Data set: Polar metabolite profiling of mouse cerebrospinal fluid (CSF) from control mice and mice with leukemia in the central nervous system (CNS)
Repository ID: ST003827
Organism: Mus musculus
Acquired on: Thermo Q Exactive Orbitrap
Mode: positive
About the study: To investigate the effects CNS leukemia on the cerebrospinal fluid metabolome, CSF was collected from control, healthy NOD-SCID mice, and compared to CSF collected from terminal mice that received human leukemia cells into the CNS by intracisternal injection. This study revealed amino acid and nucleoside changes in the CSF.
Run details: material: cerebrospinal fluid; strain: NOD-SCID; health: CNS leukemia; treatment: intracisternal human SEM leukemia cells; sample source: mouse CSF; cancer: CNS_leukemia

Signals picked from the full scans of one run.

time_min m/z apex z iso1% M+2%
17.30 708.310 5.2e5 - - -
17.30 635.320 4.8e5 - - -
17.30 843.302 4.3e5 - - -
17.30 976.665 4.2e5 - - -
17.30 794.267 4.1e5 - - -
17.30 532.832 4.1e5 - - -
17.30 73.196 3.3e5 - - -
17.30 731.764 3.3e5 - - -
17.30 868.728 3.1e5 - - -
17.30 91.419 3.1e5 - - -
17.30 70.753 2.9e5 - - -
17.30 783.274 2.8e5 - - -
17.33 853.791 2.7e6 - - -
17.33 833.782 2.6e6 1 22 -
17.33 778.828 2.4e6 1 14 -
17.33 381.877 2.3e6 - - -
17.33 802.782 2.0e6 - - -
17.33 866.760 1.6e6 1 20 -
17.33 358.917 1.6e6 - - -
17.33 656.800 1.5e6 - - -
17.33 643.837 1.4e6 - - -
17.33 855.764 1.4e6 - - -
17.33 687.800 1.3e6 - - -
17.33 762.763 1.2e6 - - -
17.33 612.836 1.2e6 - - -
17.33 102.974 9.4e5 - - -
17.33 865.285 8.5e5 - - -
17.33 834.284 8.3e5 2 69 -
17.33 739.311 7.8e5 2 132 -
17.33 837.726 7.3e5 - - -
17.33 890.708 5.7e5 - - -
17.33 213.146 5.6e5 - - -
17.33 168.953 5.5e5 - - -
17.33 528.886 4.9e5 - - -
17.33 342.896 4.6e5 - - -
17.33 695.849 4.6e5 - - -
17.33 887.266 4.5e5 - - -
17.33 590.854 4.4e5 - - -
17.33 899.728 4.0e5 - - -
17.33 822.740 3.8e5 - - -
17.33 806.761 3.4e5 - - -
17.33 413.265 3.3e5 - - -
17.33 75.199 3.1e5 - - -
17.33 88.978 2.7e5 - - -
17.33 73.195 2.7e5 - - -
17.33 147.998 2.4e5 - - -
17.33 927.785 2.3e5 - - -
17.33 88.977 2.3e5 - - -
17.33 100.751 2.0e5 - - -
17.35 234.905 1.3e6 - - -
17.35 709.783 1.1e6 - - -
17.35 603.819 1.0e6 - - -
17.35 885.795 9.0e5 - - -
17.35 550.837 7.9e5 - - -
17.35 896.285 7.6e5 2 73 -
17.35 876.274 6.2e5 2 56 -
17.35 466.841 5.4e5 - - -
17.35 784.744 4.9e5 - - -
17.35 298.921 4.5e5 - - -
17.35 666.320 3.3e5 2 72 -
17.35 106.045 3.1e5 - - -
17.35 90.976 2.1e5 - - -
17.38 813.773 2.0e6 - - -
17.38 398.884 1.4e6 - - -
17.38 634.818 1.3e6 - - -
17.38 897.756 1.1e6 - - -
17.38 645.809 1.0e6 - - -
17.38 939.747 8.9e5 - - -
17.38 207.074 5.9e5 - - -
17.38 773.755 5.7e5 - - -
17.38 700.765 5.7e5 - - -
17.38 678.783 5.5e5 - - -
17.38 803.284 5.4e5 - - -
17.38 795.737 4.2e5 - - -
17.38 930.727 4.0e5 - - -
17.38 209.942 3.7e5 - - -
17.38 697.820 3.6e5 - - -
17.38 235.013 3.4e5 - - -
17.38 70.315 3.1e5 - - -
17.38 77.642 3.1e5 - - -
17.38 70.316 3.0e5 - - -
17.38 719.802 2.9e5 - - -
17.38 122.117 2.8e5 - - -
17.38 98.308 2.0e5 - - -
17.41 811.801 2.9e6 1 25 -
17.41 842.800 1.7e6 - - -
17.41 758.818 1.4e6 - - -
17.41 541.818 1.4e6 - - -
17.41 655.831 1.3e6 - - -
17.41 509.849 1.1e6 - - -
17.41 274.894 1.1e6 - - -
17.41 549.868 1.1e6 1 48 -
17.41 166.045 9.9e5 - - -
17.41 805.759 7.3e5 - - -
17.41 678.770 7.2e5 - - -
17.41 499.827 6.2e5 - - -
17.41 700.796 5.9e5 - - -
17.41 122.076 5.9e5 - - -
17.41 814.274 4.1e5 - - -
17.41 761.292 4.1e5 - - -
